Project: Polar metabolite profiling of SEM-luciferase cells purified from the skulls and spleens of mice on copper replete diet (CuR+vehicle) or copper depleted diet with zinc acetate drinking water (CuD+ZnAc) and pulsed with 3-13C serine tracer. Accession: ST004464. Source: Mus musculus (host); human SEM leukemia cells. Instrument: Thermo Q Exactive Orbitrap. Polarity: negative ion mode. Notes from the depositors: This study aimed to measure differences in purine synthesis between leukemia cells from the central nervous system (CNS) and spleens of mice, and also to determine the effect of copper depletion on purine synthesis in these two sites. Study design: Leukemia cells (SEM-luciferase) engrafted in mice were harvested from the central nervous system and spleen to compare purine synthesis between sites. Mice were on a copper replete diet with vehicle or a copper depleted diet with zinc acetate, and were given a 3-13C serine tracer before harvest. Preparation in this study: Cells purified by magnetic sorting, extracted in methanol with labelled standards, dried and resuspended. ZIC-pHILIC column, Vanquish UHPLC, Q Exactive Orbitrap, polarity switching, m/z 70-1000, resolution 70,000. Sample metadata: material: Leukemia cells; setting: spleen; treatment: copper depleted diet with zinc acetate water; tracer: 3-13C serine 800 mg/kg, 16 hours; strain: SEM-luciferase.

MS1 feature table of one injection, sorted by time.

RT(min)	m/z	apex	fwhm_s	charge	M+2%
10.24	278.999	1.8e5	16	-	-
10.24	148.994	1.7e5	17	-	-
10.24	215.057	1.5e5	12	-	-
10.24	118.023	1.4e5	9	-	-
10.26	389.018	1.2e6	12	1	-
10.26	197.978	1.1e6	57	-	-
10.26	381.032	3.6e5	27	-	-
10.26	254.972	2.6e5	36	-	-
10.26	394.017	2.1e5	7	-	-
10.26	537.055	1.7e5	13	-	-
10.26	129.015	1.6e5	7	-	-
10.28	157.051	1.5e5	8	-	-
10.30	477.070	4.8e5	19	-	-
10.30	405.013	3.5e5	9	-	-
10.30	241.218	1.8e5	17	-	-
10.32	269.213	3.0e5	85	-	-
10.32	409.033	2.7e5	21	-	-
10.32	113.036	1.8e5	26	-	-
10.34	326.974	9.6e5	19	-	-
10.34	519.191	3.1e5	26	-	-
10.34	348.956	3.0e5	16	-	-
10.34	153.031	2.4e5	72	-	-
10.34	171.140	2.3e5	59	-	-
10.34	299.881	2.3e5	14	-	-
10.36	217.036	2.2e6	17	1	-
10.36	244.971	2.5e5	14	-	-
10.36	164.036	2.4e5	23	-	-
10.36	108.046	1.9e5	13	-	-
10.38	135.024	1.1e6	10	-	-
10.38	602.989	9.1e5	31	1	-
10.38	195.051	5.7e5	20	-	-
10.38	533.207	3.2e5	26	-	-
10.38	328.938	2.5e5	15	-	-
10.38	172.986	2.1e5	19	-	-
10.38	164.989	1.4e5	13	-	-
10.40	228.997	3.1e6	26	-	-
10.40	157.012	2.0e6	15	1	-
10.40	88.988	1.9e6	17	-	-
10.40	112.988	1.7e6	7	-	-
10.40	72.993	1.2e6	23	-	-
10.40	279.053	8.6e5	15	-	-
10.40	456.994	7.4e5	15	-	-
10.40	350.042	5.8e5	19	-	-
10.40	153.991	5.1e5	37	-	-
10.40	304.992	2.4e5	9	-	-
10.40	101.036	2.2e5	17	-	-
10.40	237.078	2.0e5	47	-	-
10.40	233.155	1.5e5	30	-	-
10.42	351.039	2.1e6	19	1	-
10.42	415.038	2.0e6	16	1	-
10.42	307.049	9.6e5	16	-	-
10.42	89.006	5.3e5	8	-	-
10.42	105.758	2.6e5	13	-	-
10.42	151.040	2.2e5	10	-	-
10.42	185.083	2.1e5	8	-	-
10.42	91.717	2.1e5	13	-	-
10.42	139.023	1.7e5	14	-	-
10.42	102.056	1.5e5	7	-	-
10.44	459.002	8.6e5	16	-	-
10.44	310.989	3.1e5	26	-	-
10.44	452.994	3.0e5	15	-	-
10.44	534.996	1.6e5	12	-	-
10.44	82.030	1.4e5	10	-	-
10.46	135.026	1.2e6	13	-	-
10.46	135.072	5.2e5	14	-	-
10.46	134.987	4.6e5	19	-	-
10.46	399.043	2.4e5	35	-	-
10.46	230.000	2.4e5	14	-	-
10.46	278.058	2.4e5	20	-	-
10.46	135.045	2.2e5	26	-	-
10.46	159.067	2.0e5	78	-	-
10.46	547.223	1.9e5	22	-	-
10.46	206.046	1.6e5	12	-	-
10.46	243.052	1.1e5	8	-	-
10.48	117.020	2.3e6	9	-	-
10.48	483.045	4.1e5	16	-	-
10.48	556.979	3.4e5	20	-	-
10.48	311.063	3.3e5	20	-	-
10.48	306.052	2.7e5	16	-	-
10.48	254.972	2.6e5	42	-	-
10.48	161.027	2.6e5	15	-	-
10.48	228.985	2.5e5	12	-	-
10.48	261.026	2.4e5	13	-	-
10.48	128.010	1.8e5	42	-	-
10.48	86.001	1.5e5	15	-	-
10.50	565.050	1.5e6	13	-	-
10.50	423.048	5.6e5	14	-	-
10.50	304.983	4.0e5	20	-	-
10.50	202.036	2.2e5	46	-	-
10.50	124.023	1.8e5	57	-	-
10.50	200.998	1.8e5	23	-	-
10.50	239.004	1.6e5	14	-	-
10.50	171.067	1.5e5	12	-	-
10.50	394.017	1.4e5	9	-	-
10.51	282.021	3.4e5	15	-	-
10.51	269.132	2.3e5	24	-	-
10.51	112.004	2.1e5	70	-	-
10.51	156.013	1.8e5	65	-	-
10.51	154.048	1.4e5	19	-	-
10.51	211.025	1.4e5	8	-	-
10.53	261.949	8.3e5	19	-	-
10.53	183.030	1.6e5	10	-	-
10.53	259.055	1.6e5	15	-	-
10.53	174.963	1.4e5	14	-	-
10.55	368.010	5.5e5	13	-	-
10.55	357.971	2.5e5	14	-	-
10.55	157.087	1.8e5	17	-	-
10.55	142.015	1.7e5	24	-	-
10.57	167.035	2.1e5	16	-	-
10.57	291.036	2.0e5	64	-	-
10.57	362.053	1.4e5	13	-	-
10.59	117.020	2.0e6	119	-	-
10.59	378.038	1.0e6	24	-	-
10.59	243.015	7.1e5	13	-	-
10.59	566.053	2.6e5	10	-	-
10.59	299.881	1.8e5	26	-	-
10.59	153.945	1.7e5	33	-	-
10.59	163.077	1.6e5	8	-	-
10.59	291.009	1.6e5	19	-	-
10.59	194.046	1.5e5	12	-	-
10.59	125.036	1.5e5	20	-	-
10.59	154.051	1.5e5	18	-	-
10.59	199.025	1.5e5	11	-	-
10.59	275.980	1.4e5	20	-	-
10.61	153.990	4.8e5	13	-	-
10.61	189.022	2.8e5	12	-	-
10.61	254.989	2.0e5	37	-	-
10.61	95.014	1.8e5	22	-	-
10.61	144.997	1.5e5	15	-	-
10.63	545.969	2.6e5	14	-	-
10.63	264.475	2.4e5	20	-	-
10.63	445.064	1.6e5	15	-	-
10.63	151.040	1.3e5	12	-	-
10.65	284.979	3.0e5	14	-	-
10.65	366.971	3.0e5	14	-	-
10.65	392.905	2.4e5	16	-	-
10.65	198.064	2.2e5	9	-	-
10.65	125.900	2.0e5	22	-	-
10.65	144.002	1.4e5	19	-	-
10.65	213.078	1.4e5	20	-	-
10.67	263.476	2.6e6	14	2	-
10.67	309.047	1.5e6	15	1	-
10.67	426.023	6.1e5	21	-	-
10.67	402.996	5.7e5	13	-	-
10.67	424.043	4.9e5	16	-	-
10.67	175.017	4.9e5	26	-	-
10.67	735.984	2.6e5	12	-	-
10.67	182.976	2.6e5	30	-	-
10.67	223.025	2.0e5	22	-	-
10.67	395.029	1.9e5	15	-	-
10.67	91.030	1.6e5	9	-	-
10.67	113.036	1.6e5	72	-	-
10.67	166.051	1.4e5	14	-	-
10.67	230.001	1.3e5	12	-	-
10.67	108.022	1.3e5	12	-	-
10.67	102.056	1.2e5	9	-	-
10.67	131.072	1.1e5	9	-	-
10.69	527.959	2.8e6	16	1	17
10.69	99.009	2.4e6	129	-	-
10.69	362.042	1.4e6	19	-	-
10.69	372.004	1.2e6	15	1	-
10.69	379.090	7.3e5	80	1	-
10.69	267.036	5.5e5	31	-	-
10.69	154.004	4.9e5	28	-	-
10.69	164.029	4.5e5	24	-	-
10.69	175.033	4.2e5	29	-	-
10.69	80.012	3.2e5	98	-	-
10.69	580.027	3.0e5	12	-	-
10.69	394.993	2.6e5	49	-	-
10.69	281.052	2.6e5	27	-	-
10.69	549.940	2.3e5	15	-	-
10.69	281.464	1.9e5	15	-	-
10.69	219.176	1.4e5	18	-	-
10.69	193.015	1.3e5	9	-	-
10.69	341.197	1.3e5	14	-	-
10.71	197.912	3.1e5	59	-	-
10.71	313.165	2.5e5	23	-	-
10.71	154.948	2.2e5	20	-	-
10.71	625.937	2.0e5	14	-	-
10.71	130.999	1.8e5	82	-	-
10.71	568.983	1.6e5	19	-	-
10.71	586.994	1.5e5	34	-	-
10.71	277.145	1.4e5	13	-	-
10.71	587.981	1.4e5	7	-	-
10.71	326.965	1.2e5	7	-	-
10.73	461.059	7.7e5	18	1	-
10.73	261.967	7.7e5	18	-	-
10.73	153.991	5.7e5	18	-	-
10.73	335.017	3.0e5	73	-	-
10.73	101.061	2.1e5	26	-	-
10.73	236.106	1.8e5	21	-	-
10.73	511.075	1.5e5	13	-	-
10.73	93.035	1.5e5	29	-	-
10.73	417.069	1.2e5	14	-	-
10.73	347.062	1.1e5	11	-	-
10.75	353.053	3.5e5	16	-	-
10.75	382.966	2.1e5	16	-	-
10.75	154.006	1.8e5	8	-	-
10.75	181.026	1.5e5	11	-	-
10.75	196.979	1.3e5	13	-	-
